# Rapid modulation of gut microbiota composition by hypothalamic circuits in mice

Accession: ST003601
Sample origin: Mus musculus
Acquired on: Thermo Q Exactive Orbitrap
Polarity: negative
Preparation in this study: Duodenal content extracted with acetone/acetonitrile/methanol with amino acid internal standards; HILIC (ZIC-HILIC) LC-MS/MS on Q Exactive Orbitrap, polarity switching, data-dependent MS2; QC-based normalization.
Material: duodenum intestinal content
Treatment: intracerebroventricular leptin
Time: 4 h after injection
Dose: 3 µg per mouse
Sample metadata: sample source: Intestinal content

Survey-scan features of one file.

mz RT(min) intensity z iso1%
121.0307 18.31 1.8e5 - -
514.2836 18.31 5.2e4 - -
224.9998 18.31 4.4e4 - -
146.9841 18.31 4.0e4 - -
286.9505 18.31 3.8e4 - -
91.0232 18.37 8.8e4 - -
102.0205 18.42 1.6e5 - -
144.0676 18.42 3.8e4 - -
160.0415 18.42 3.0e4 - -
246.1458 18.48 6.5e5 - -
91.0268 18.48 3.3e5 - -
570.2282 18.48 9.9e4 - -
115.0161 18.48 4.4e4 - -
167.0472 18.48 2.6e4 - -
202.1205 18.53 1.5e5 - -
90.9907 18.53 1.0e5 - -
260.9158 18.53 3.6e4 - -
313.2384 18.53 3.1e4 - -
91.0293 18.58 1.1e5 - -
173.0941 18.58 6.1e4 - -
90.9811 18.64 4.0e5 - -
260.1362 18.64 2.6e5 - -
328.1241 18.64 6.5e4 - -
104.9551 18.64 6.2e4 - -
98.0256 18.69 6.0e4 - -
127.9406 18.69 4.2e4 - -
132.9552 18.69 2.4e4 - -
91.0271 18.74 4.1e5 - -
91.0150 18.74 1.2e5 - -
259.1408 18.74 6.4e4 - -
82.9466 18.74 6.1e4 - -
126.0210 18.80 7.1e4 - -
137.0368 18.80 4.9e4 - -
248.8870 18.80 3.2e4 - -
394.8912 18.80 2.5e4 - -
182.9807 18.85 8.2e4 - -
62.9853 18.85 4.2e4 - -
400.2789 18.85 2.9e4 - -
90.9929 18.90 1.2e5 - -
114.0208 18.90 3.8e4 - -
177.0414 18.90 3.7e4 - -
164.9581 18.90 3.6e4 - -
232.1304 18.96 3.3e5 - -
162.9835 18.96 6.9e4 - -
265.9505 19.01 5.9e4 - -
157.0377 19.01 5.6e4 - -
183.8493 19.01 4.6e4 - -
327.2326 19.01 3.9e4 - -
192.0676 19.01 3.2e4 - -
453.3049 19.01 2.7e4 - -
91.0119 19.06 1.7e5 - -
136.0527 19.06 3.1e4 - -
88.0045 19.12 6.1e4 - -
172.9423 19.12 4.8e4 - -
194.1041 19.12 3.5e4 - -
289.9021 19.12 2.9e4 - -
217.9923 19.12 2.7e4 - -
90.9813 19.17 4.2e5 - -
88.9886 19.17 5.8e4 - -
143.0361 19.17 4.2e4 - -
316.9482 19.17 4.2e4 - -
346.0561 19.17 3.9e4 - -
286.9509 19.17 2.3e4 - -
312.0949 19.22 3.1e5 - -
174.8301 19.22 1.7e5 - -
176.8269 19.22 5.1e4 - -
69.0095 19.22 4.9e4 - -
159.0674 19.22 3.8e4 - -
139.0050 19.22 3.6e4 - -
295.2276 19.22 3.0e4 - -
170.8343 19.28 7.1e5 - -
168.8372 19.28 5.4e5 - -
197.8528 19.28 3.7e5 - -
172.8310 19.28 3.5e5 - -
195.8559 19.28 3.1e5 - -
90.9801 19.28 2.4e5 - -
199.8504 19.28 2.0e5 - -
131.0726 19.28 9.4e4 - -
201.8486 19.28 8.9e4 - -
289.0675 19.28 7.2e4 - -
117.0571 19.28 6.3e4 - -
128.8793 19.28 3.7e4 - -
316.8746 19.28 3.7e4 - -
182.9975 19.33 9.2e4 - -
188.9338 19.33 5.5e4 - -
146.9245 19.33 5.1e4 - -
243.0624 19.33 4.3e4 - -
127.0162 19.38 1.5e5 - -
191.8628 19.38 3.9e4 - -
91.0270 19.44 3.0e5 - -
130.0885 19.44 2.5e5 - -
209.0672 19.44 2.3e5 - -
219.0151 19.44 1.2e5 - -
179.0572 19.44 1.0e5 - -
92.9287 19.44 4.7e4 - -
177.0414 19.44 4.1e4 - -
182.8975 19.44 4.1e4 - -
153.0317 19.44 3.5e4 - -
235.9264 19.44 3.4e4 - -
94.0121 19.49 7.2e4 - -
204.9250 19.49 6.0e4 - -
164.9581 19.49 4.3e4 - -
173.9665 19.49 2.6e4 - -
186.8983 19.55 1.7e5 - -
190.8595 19.55 1.4e5 - -
181.9386 19.55 8.3e4 - -
188.8955 19.55 7.7e4 - -
375.2756 19.55 7.3e4 - -
84.9437 19.55 5.1e4 - -
124.8923 19.55 4.5e4 - -
171.9873 19.55 3.4e4 - -
241.8992 19.60 4.9e5 - -
90.9810 19.60 4.3e5 - -
90.9944 19.60 1.6e5 - -
91.9907 19.60 6.8e4 - -
96.0100 19.60 6.4e4 - -
343.8940 19.60 5.5e4 - -
226.9096 19.60 4.0e4 - -
210.9320 19.60 2.9e4 - -
212.8853 19.65 1.8e5 - -
245.8947 19.65 8.3e4 - -
124.9852 19.65 6.0e4 - -
185.8665 19.71 4.2e5 - -
182.9972 19.71 8.4e4 - -
98.0257 19.71 7.2e4 - -
181.9480 19.71 3.1e4 - -
158.8477 19.76 2.5e5 - -
141.8690 19.76 1.8e5 - -
178.9212 19.76 3.2e4 - -
191.8559 19.81 6.6e5 - -
159.8797 19.81 5.7e5 - -
161.8768 19.81 3.8e5 - -
243.8992 19.81 1.9e5 - -
197.8086 19.81 1.6e5 - -
255.8221 19.81 1.4e5 - -
257.8192 19.81 1.3e5 - -
122.8955 19.81 1.1e5 - -
157.8844 19.81 6.8e4 - -
239.9039 19.81 4.6e4 - -
126.0210 19.81 4.4e4 - -
206.9222 19.81 3.1e4 - -
104.9551 19.87 6.5e4 - -
209.9496 19.87 5.5e4 - -
170.8851 19.87 4.1e4 - -
142.9972 19.87 3.2e4 - -
153.9012 19.87 3.2e4 - -
91.0233 19.92 6.6e4 - -
144.0678 19.92 5.5e4 - -
514.2832 19.92 4.3e4 - -
160.0448 19.92 3.5e4 - -
295.2279 19.92 2.5e4 - -
143.8662 19.98 1.2e5 - -
210.8679 19.98 5.8e4 - -
136.9110 19.98 4.9e4 - -
163.8739 19.98 4.8e4 - -
248.8871 19.98 4.8e4 - -
171.0786 19.98 4.4e4 - -
238.9321 19.98 4.3e4 - -
159.9874 19.98 3.6e4 - -
130.9935 19.98 3.1e4 - -
157.0129 20.03 2.3e5 - -
215.8808 20.03 8.6e4 - -
168.8880 20.03 7.8e4 - -
403.3067 20.03 6.4e4 - -
146.9841 20.03 5.4e4 - -
155.8754 20.03 4.2e4 - -
145.0883 20.03 2.7e4 - -
226.0654 20.08 4.8e4 - -
135.9220 20.08 4.5e4 - -
327.2329 20.08 3.8e4 - -
216.8846 20.08 3.4e4 - -
126.9062 20.08 2.9e4 - -
142.0520 20.14 1.1e5 - -
316.9213 20.14 4.4e4 - -
164.9485 20.14 3.7e4 - -
187.8736 20.14 3.6e4 - -
105.0205 20.19 5.3e5 - -
227.0777 20.19 3.7e4 - -
173.0576 20.19 2.6e4 - -
213.8838 20.24 1.7e5 - -
186.8650 20.24 1.0e5 - -
240.9023 20.24 9.8e4 - -
189.9324 20.30 2.2e5 - -
145.9428 20.30 5.8e4 - -
206.9222 20.30 5.4e4 - -
257.9189 20.30 4.9e4 - -
144.9245 20.30 3.4e4 - -
90.9114 20.35 3.9e4 - -
140.0366 20.40 5.0e4 - -
118.9053 20.40 4.3e4 - -
337.8767 20.40 4.2e4 - -
243.0621 20.40 2.7e4 - -
327.9211 20.46 8.3e4 - -
321.9041 20.46 7.2e4 - -
132.0679 20.46 5.6e4 - -
88.0045 20.46 4.9e4 - -
403.3069 20.46 4.7e4 - -
295.2277 20.46 3.8e4 - -
125.0368 20.46 3.6e4 - -
224.0415 20.46 2.9e4 - -
